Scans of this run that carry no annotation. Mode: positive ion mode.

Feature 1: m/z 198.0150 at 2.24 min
159.024:100 165.042:54 113.018:25 153.100:25 158.003:24 116.978:23 156.989:23 157.008:22 122.055:15 80.046:15 180.060:14 106.991:14 168.068:13 60.986:13

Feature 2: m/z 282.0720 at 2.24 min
136.062:100 268.118:72 266.101:25 269.121:6 137.067:5 267.103:4 137.055:4

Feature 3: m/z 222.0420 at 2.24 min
204.087:100 206.080:23 180.064:16 191.059:14 205.088:12 136.063:11 186.076:7 183.023:5 140.964:5 207.080:4 97.968:3 183.931:3 176.070:3

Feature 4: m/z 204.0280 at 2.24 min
186.077:100 191.058:80 160.061:39 188.032:35 136.061:23 178.085:16 192.057:15 162.068:15 140.068:15 144.045:13 161.083:11 187.082:10 187.053:10 160.038:9

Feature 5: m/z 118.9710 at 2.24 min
103.056:100 60.985:74 102.012:56 106.066:47 81.068:46 94.062:44 96.039:38 93.060:38

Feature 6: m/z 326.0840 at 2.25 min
265.118:100 124.039:86 228.087:72 206.038:31 220.102:29 219.110:28 266.105:27 172.096:26 113.061:25 284.147:22 222.078:22 312.140:22 248.086:21 309.106:20

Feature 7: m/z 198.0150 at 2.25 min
116.974:100 159.022:68 158.004:53 113.018:50 106.984:46 129.014:43 157.007:43 106.994:37 81.072:24 125.037:23 154.052:23 149.020:23 97.970:21 159.076:21

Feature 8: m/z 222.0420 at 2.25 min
204.089:100 206.079:51 191.058:32 180.063:29 183.021:26 136.062:23 97.969:21 162.055:20 194.044:16 203.028:16 190.009:15 185.006:15 161.076:14 142.908:13

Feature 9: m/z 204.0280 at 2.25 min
188.034:100 191.057:97 185.035:73 186.076:60 162.056:49 189.017:40 134.037:33 166.025:32 189.036:30 140.067:27 172.019:27 142.011:22 144.045:21 179.075:20

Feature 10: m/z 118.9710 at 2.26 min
91.056:100 103.057:59 94.040:36 117.044:35 92.055:24 102.012:23 93.064:20

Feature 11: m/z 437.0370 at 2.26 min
308.136:100 377.012:75 321.018:43 293.025:24 306.151:21 303.002:13 378.014:12 395.015:11 349.011:10 244.162:10 306.163:10 323.034:8 277.029:8 322.027:7

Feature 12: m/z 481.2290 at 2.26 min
359.031:100 352.094:76 387.055:67 447.053:63 437.105:62 435.053:61 350.154:57 409.053:56 377.047:55 305.018:54 444.045:53 444.988:49 335.033:49 200.004:49

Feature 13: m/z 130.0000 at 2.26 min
112.039:100 113.042:7 111.981:6 105.046:4

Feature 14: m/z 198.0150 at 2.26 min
159.023:100 116.975:87 157.046:70 157.006:52 78.996:47 156.024:46 158.986:44 98.061:42 180.064:42 114.946:34 158.008:34 172.043:33 115.033:32 180.023:31

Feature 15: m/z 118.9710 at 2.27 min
91.055:100 67.027:86 92.050:84 94.037:58 94.063:44 66.017:40 93.069:40 102.014:37 95.039:33 92.027:29

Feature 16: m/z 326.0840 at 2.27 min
124.039:100 269.072:14 265.119:13 127.038:12 81.033:12 280.110:9 215.015:9 153.057:8 101.017:8 224.070:8 122.056:7 125.041:7 136.059:7 283.118:6

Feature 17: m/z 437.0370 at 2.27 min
308.135:100 377.008:14 222.102:9 424.940:8 309.133:8 321.027:7 306.123:6 336.078:6 418.055:5 321.012:5 308.091:5 293.026:5 248.114:4 322.021:4

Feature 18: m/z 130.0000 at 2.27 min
112.040:100 107.045:44 66.022:37 78.036:26 103.057:26 105.060:26 116.048:24 118.032:24 93.032:23 107.034:21 112.032:14

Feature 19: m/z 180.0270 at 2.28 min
162.078:100 163.064:43 153.077:13 135.067:12 119.035:8 136.063:5 137.047:5 164.065:4

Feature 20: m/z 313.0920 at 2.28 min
180.089:100 181.091:13 162.078:6 163.063:4

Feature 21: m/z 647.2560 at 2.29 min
180.088:100 354.102:22 516.161:21 306.078:17 222.059:16 181.088:11 318.076:9 162.079:8 438.110:8 354.080:7 396.108:6 515.170:6 264.065:6 383.127:5

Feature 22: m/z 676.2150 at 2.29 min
366.049:100 234.007:67 545.131:42 526.060:42 306.030:34 525.052:32 497.068:28 305.035:24 367.051:24 543.060:24 525.073:16 180.088:14 544.130:11 294.038:11

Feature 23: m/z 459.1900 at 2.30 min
328.102:100 427.173:37 244.117:30 329.108:17 335.016:13 317.002:7 377.004:7 428.187:6 321.013:5 316.971:5

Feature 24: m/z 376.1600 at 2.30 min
316.998:100 335.010:75 298.988:31 273.007:17 183.150:14 318.004:14 291.018:13 336.010:13 184.145:8 262.128:7 299.996:6 166.048:5 318.998:5 292.021:4

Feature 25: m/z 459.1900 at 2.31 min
328.100:100 335.006:81 316.996:42 244.118:35 377.008:30 428.195:24 427.178:17 425.051:15 321.018:15 308.074:13 445.086:12 427.157:12 353.021:10 329.101:10

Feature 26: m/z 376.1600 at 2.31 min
335.014:100 317.002:78 298.989:26 337.063:25 317.999:22 376.163:17 206.101:16 279.974:15 188.028:13 338.052:13 353.031:12 254.991:12 273.006:11 183.149:11

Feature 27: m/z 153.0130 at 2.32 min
135.030:100 113.964:92 110.038:85 72.937:73 137.030:67 136.051:46 136.010:43 115.055:38 127.044:35 127.056:34 124.073:28 136.020:23 137.116:20 114.012:19

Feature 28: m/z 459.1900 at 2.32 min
328.105:100 425.051:72 321.015:59 377.006:47 443.159:40 445.052:29 345.131:28 378.012:24 136.061:23 369.055:21 397.065:20 443.054:20 329.095:18 427.079:18

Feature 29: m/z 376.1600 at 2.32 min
361.062:100 206.099:81 165.055:76 279.961:62 279.138:59 332.143:57 215.018:55 351.141:55 293.017:52 339.067:52 246.136:51 306.107:50 358.157:49 283.082:49

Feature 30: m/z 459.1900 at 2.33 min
328.106:100 377.005:66 377.021:66 425.058:63 443.071:56 293.026:56 444.095:55 345.133:54 244.112:51 321.021:46 441.053:44 441.188:43 443.092:43 416.196:38

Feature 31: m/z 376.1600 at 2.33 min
246.130:100 319.012:77 361.080:71 166.056:54 259.020:50 334.041:48 332.018:46 344.074:46 359.099:45 289.080:37 278.105:37 317.027:36 229.005:33 332.066:32

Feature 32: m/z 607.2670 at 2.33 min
475.193:100 476.196:26 457.182:12 440.160:11 299.009:6 422.144:6 439.164:6 455.013:4 262.095:4 361.123:4 345.980:4 421.159:3 344.105:3

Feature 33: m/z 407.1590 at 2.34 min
290.101:100 307.129:90 364.174:88 276.145:34 236.114:26 365.183:19 291.105:17 308.144:7 308.125:7 278.128:6 277.143:6 346.169:6 123.077:6 262.124:5

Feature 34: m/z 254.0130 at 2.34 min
236.055:100 197.013:14 237.055:13 237.040:6 238.050:4 153.026:4 238.032:4 238.067:3

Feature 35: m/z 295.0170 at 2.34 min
264.075:100 140.072:36 277.074:26 279.107:24 282.090:22 278.057:21 280.080:21 122.079:19 182.986:17 252.988:16 193.045:16 56.051:15 254.061:14 248.015:14

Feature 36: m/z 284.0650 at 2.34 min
266.103:100 267.104:15 268.116:14 201.847:9 222.077:7 197.021:5 198.009:4 223.006:4 248.994:3 267.067:3

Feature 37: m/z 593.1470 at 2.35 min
445.182:100 577.215:93 463.187:42 461.166:32 578.219:31 491.094:31 426.175:29 442.191:27 288.105:27 476.198:25 458.179:25 446.180:25 422.999:25 461.189:21

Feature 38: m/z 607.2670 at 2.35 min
475.193:100 457.184:18 476.193:14 440.161:11 422.147:10 439.177:6 458.173:4 477.195:3

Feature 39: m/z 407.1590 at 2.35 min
307.129:100 290.102:93 364.176:89 291.106:20 276.146:20 365.179:17 308.131:17

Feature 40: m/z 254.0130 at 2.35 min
212.049:100 236.054:71 238.076:38 194.080:37 214.064:35 238.064:31 166.049:20 213.039:19 150.052:14 237.043:14 164.070:14 213.054:13 220.062:13 220.976:13

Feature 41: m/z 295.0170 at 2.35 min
266.101:100 254.057:54 256.077:52 252.986:51 251.056:37 208.060:31 136.063:25 264.070:25 186.962:24 280.049:24 281.045:23 139.098:23 280.072:22 193.045:20

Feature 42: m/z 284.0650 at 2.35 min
266.101:100 267.102:10 196.061:9 215.140:8 242.059:8 268.109:7 243.992:6 187.073:4 180.063:4 242.105:4 225.023:4 244.074:4 197.061:3

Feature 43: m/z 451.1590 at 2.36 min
334.091:100 351.117:82 390.153:43 124.039:37 320.134:36 352.124:35 408.162:28 433.157:19 321.124:17 412.037:13 210.076:12 409.180:12 391.155:11 407.183:10

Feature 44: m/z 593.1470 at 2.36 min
445.183:100 463.191:56 577.223:48 446.187:37 475.175:29 460.195:27 461.184:26 476.148:16 578.233:13 438.118:12 300.052:11 464.193:11 351.037:11 530.141:10

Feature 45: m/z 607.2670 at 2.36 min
475.193:100 476.196:26 457.183:18 440.159:11 439.169:9 421.156:5 477.198:4 458.188:3 422.148:3

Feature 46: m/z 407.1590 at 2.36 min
290.102:100 307.129:94 364.176:91 365.178:19 308.131:19 291.103:16 346.165:5 80.050:4 166.085:4

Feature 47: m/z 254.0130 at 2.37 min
212.048:100 238.073:65 213.027:40 166.049:37 237.047:36 170.035:36 230.057:33 83.060:33 214.064:28 204.066:26 184.012:25 236.050:23 210.015:22 213.044:22

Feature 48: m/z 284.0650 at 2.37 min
266.101:100 267.106:13 268.116:6 242.063:6 196.063:4 268.974:3

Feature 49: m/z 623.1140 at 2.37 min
491.194:100 401.046:68 278.029:51 430.000:46 208.951:44 316.997:40 473.170:34 539.128:28 494.125:26 489.214:26 340.001:25 535.013:24 378.064:22 174.094:22

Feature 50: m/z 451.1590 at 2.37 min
351.118:100 334.092:80 408.166:48 390.155:39 433.160:21 124.039:21 352.121:17 335.096:14 211.059:9 409.170:9 210.074:8 391.158:8 193.048:7 206.081:6

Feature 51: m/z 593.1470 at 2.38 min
445.184:100 463.196:84 461.176:46 460.199:38 459.192:33 577.234:33 197.010:30 375.092:26 578.237:25 577.216:25 464.186:24 445.023:16 136.063:16 363.139:14

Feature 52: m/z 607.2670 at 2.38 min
475.193:100 476.198:23 457.184:15 440.161:9 439.171:8 242.101:5 458.183:4 589.224:4 422.152:4 421.168:3 477.189:3 268.085:3

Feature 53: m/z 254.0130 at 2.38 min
236.054:100 212.048:86 197.011:75 222.079:71 238.072:61 239.023:49 168.976:41 212.991:36 211.997:36 194.085:34 238.143:34 176.069:32 213.026:29 224.163:29

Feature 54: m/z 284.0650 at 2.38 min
266.102:100 267.105:14 268.115:5 240.081:4 222.072:4

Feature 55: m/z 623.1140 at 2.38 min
284.091:100 461.111:80 461.125:80 225.963:68 474.185:51 322.031:50 605.237:42 579.257:37 411.017:35 473.165:30 491.189:30 448.002:29 333.002:28 406.121:28

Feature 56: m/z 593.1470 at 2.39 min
445.182:100 577.220:92 463.196:83 461.182:49 461.165:35 577.249:22 304.044:19 443.172:19 446.189:18 289.119:15 318.121:14 460.189:14 442.179:13 342.014:12

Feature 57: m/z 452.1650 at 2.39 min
334.092:100 351.118:99 390.155:42 408.165:42 124.039:32 352.121:29 335.095:26 409.168:16 211.060:15 391.158:15 210.075:14 433.158:14 308.111:10 140.070:9

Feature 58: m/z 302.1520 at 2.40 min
202.107:100 145.048:23 162.076:20 203.110:9 302.154:6 265.029:3

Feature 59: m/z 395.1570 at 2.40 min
377.169:100 222.098:74 280.115:57 278.101:49 262.131:39 236.093:37 378.174:34 204.121:32 250.108:30 379.184:23 335.156:21 280.128:19 354.189:14 293.109:14

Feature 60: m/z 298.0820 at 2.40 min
266.101:100 267.106:15 202.108:13 222.075:12 284.109:5 254.102:4

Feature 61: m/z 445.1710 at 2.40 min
328.105:100 345.129:75 402.180:58 329.105:22 403.177:16 249.041:15 263.106:13 346.122:12 427.165:12 281.062:10 346.140:10 244.117:10 118.084:8 384.155:8

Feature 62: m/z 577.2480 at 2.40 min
445.184:100 427.172:47 446.186:21 328.101:20 345.128:18 428.174:10 329.102:8 346.130:8 477.174:8 402.182:8 534.220:7 429.175:6 157.060:6 559.210:5

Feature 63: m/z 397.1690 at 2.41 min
222.096:100 280.118:92 378.173:59 379.185:59 251.109:48 236.090:43 338.139:40 297.146:33 335.162:30 279.105:30 378.191:26 264.108:24 204.120:20 380.189:19

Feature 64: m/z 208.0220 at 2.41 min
147.016:100 148.063:43 147.007:29 191.035:27 193.084:26 192.036:19 169.008:18 171.058:17 180.066:13 193.072:12 192.125:12 162.060:12 133.050:11 135.045:11

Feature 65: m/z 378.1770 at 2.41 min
206.103:100 378.182:24 335.163:24 136.061:15 269.996:14 278.112:13 334.112:12 166.059:12 303.108:11 261.094:10 341.239:10 207.112:7 350.088:7 246.072:7

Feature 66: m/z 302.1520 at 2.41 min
302.156:100 284.150:61 240.166:43 202.110:40 263.998:39 198.148:37 152.969:36 202.099:35 206.126:33 180.139:32 170.088:32 272.116:29 226.143:28 150.093:28

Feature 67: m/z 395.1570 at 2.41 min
377.171:100 278.103:42 250.107:23 378.174:19 192.065:8 319.131:7 280.114:6 293.113:6 337.140:6 279.106:6 266.103:5

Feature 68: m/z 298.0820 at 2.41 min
266.104:100 267.102:16 280.122:7 281.060:6 254.097:6 279.067:6 282.098:6 266.058:5 284.111:5 215.978:5 123.065:4 298.081:4 204.066:4 180.143:4

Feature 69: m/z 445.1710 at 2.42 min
328.105:100 402.176:50 345.131:43 403.177:13 384.166:11 346.134:10 427.176:7 329.106:7 332.078:4 330.111:3 244.115:3 296.123:3

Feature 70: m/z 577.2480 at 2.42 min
445.181:100 427.173:56 328.101:41 446.181:31 345.132:24 402.179:15 559.215:15 428.172:13 477.167:10 346.130:6 262.128:5 160.061:4 384.163:4 447.197:4

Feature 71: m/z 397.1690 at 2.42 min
378.173:100 279.104:30 251.110:27 379.175:24 320.130:13 192.065:12 193.069:10 278.099:10 280.115:9 250.107:9 338.140:8 294.116:6 236.090:6 350.175:5

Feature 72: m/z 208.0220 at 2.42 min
193.073:100 178.051:52 165.043:24 189.035:15 192.066:15 179.054:14 194.076:7 189.047:5 164.034:4 145.049:4 194.064:3 189.018:3 190.048:3

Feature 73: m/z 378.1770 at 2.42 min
378.172:100 206.104:70 319.126:18 250.103:15 166.059:12 127.078:10 185.163:10 335.160:9 261.085:8 303.111:8 136.063:7 278.120:7 166.047:6 201.121:6

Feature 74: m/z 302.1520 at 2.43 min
262.022:100 232.071:56 219.967:52 241.978:51 260.967:46 110.060:41 262.000:37 264.036:36 244.933:35 286.068:35 261.033:34 246.032:31 270.139:31 276.008:31

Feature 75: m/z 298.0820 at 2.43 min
266.101:100 267.103:15 298.080:8 284.112:7 106.029:6 280.085:5 205.040:4 273.048:4 252.052:4 280.039:4 279.061:3 268.109:3 213.114:3

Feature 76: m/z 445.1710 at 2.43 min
328.103:100 402.176:62 345.131:62 403.185:17 329.106:15 346.135:13 427.167:9 384.162:9 136.064:7 402.205:4 244.115:4 346.109:3

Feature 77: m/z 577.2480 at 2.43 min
445.182:100 427.170:40 345.129:28 328.103:28 446.183:26 402.178:11 428.174:8 559.210:7 477.172:7 534.220:6 204.087:5 384.167:5 160.061:5 346.114:5

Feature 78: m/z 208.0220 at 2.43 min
193.073:100 178.049:77 165.042:34 189.037:20 194.075:13 179.055:9 192.064:8 164.033:6 148.074:4 145.047:4 133.046:4 166.046:4 190.038:3

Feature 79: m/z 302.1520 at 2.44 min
261.034:100 283.993:69 263.013:67 222.973:46 216.984:45 180.135:43 253.953:43 262.995:42 221.986:42 202.102:40 262.028:40 265.018:39 284.129:38 266.137:37

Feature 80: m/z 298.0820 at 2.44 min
266.101:100 237.138:13 267.107:12 162.062:5 280.047:5 148.004:4 167.997:4 172.863:3 261.009:3 283.046:3 190.100:3 154.126:3

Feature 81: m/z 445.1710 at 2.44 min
328.103:100 402.176:66 345.130:55 403.179:20 329.104:18 136.062:9 346.127:9 427.177:8 329.119:6 384.170:5 332.080:3

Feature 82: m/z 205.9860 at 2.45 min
188.034:100 193.072:44 178.050:30 132.044:17 144.043:17 165.041:15 189.036:13 160.039:10 179.057:4

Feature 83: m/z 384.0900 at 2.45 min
252.073:100 253.075:12 136.061:10 234.060:7 188.057:7 162.077:6 192.053:5 268.105:4 206.069:4 254.072:3

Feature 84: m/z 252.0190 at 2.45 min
236.054:100 162.079:59 234.066:27 192.051:26 136.061:24 206.105:16 206.069:14 188.058:8 237.064:7 220.061:6 152.057:6 235.068:5 148.061:4 121.056:4

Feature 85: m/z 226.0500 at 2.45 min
208.097:100 193.073:43 178.049:30 165.041:17 182.079:10 209.100:9 179.055:5 194.076:4 148.072:4 192.065:3

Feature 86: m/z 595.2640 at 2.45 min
463.192:100 445.181:58 577.224:41 363.141:33 495.183:26 464.196:23 346.110:13 136.063:11 552.227:9 320.132:7 222.097:7 420.189:7 452.176:6 579.223:6

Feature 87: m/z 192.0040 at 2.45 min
178.050:100 118.067:23 179.051:22 152.008:19 136.073:19 146.060:18 174.058:17 136.020:16 165.039:13 149.069:13 168.069:11 148.068:10 154.048:10 149.048:10

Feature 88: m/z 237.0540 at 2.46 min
177.087:100 220.058:32 195.100:29 219.101:25 178.084:19 151.074:16 196.016:14 222.070:11 195.022:11 194.031:10 196.025:9 176.064:9 197.038:8 204.086:7

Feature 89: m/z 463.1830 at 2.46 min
136.061:100 445.184:93 463.184:50 363.136:42 140.071:36 248.093:36 332.106:22 418.136:21 137.066:21 446.187:19 267.119:15 274.101:15 265.018:15 445.087:13

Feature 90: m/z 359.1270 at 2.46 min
242.080:100 259.109:65 316.153:36 243.086:12 321.016:10 260.097:7 260.114:6 317.024:5 229.089:4 158.095:4 268.089:4 296.955:4 243.075:4 272.025:4

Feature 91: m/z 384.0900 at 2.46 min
252.072:100 346.997:20 234.063:17 162.078:13 188.057:11 207.075:11 192.050:11 136.058:10 345.966:8 304.939:7 368.141:7 302.955:7 365.003:6 136.066:5

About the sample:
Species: Lecanicillium psalliotae
Mass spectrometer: Xevo TQ MS
Study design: Pure cultures of the hyperparasitic fungus Lecanicillium psalliotae were grown on different solid substrates (oats, brown rice, white rice, coffee) to compare their metabolite profiles. Runs include blanks and a pooled QC.
Medium: brown rice
Strain: H35
Project: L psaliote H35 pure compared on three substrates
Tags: Hyperparasite fungi
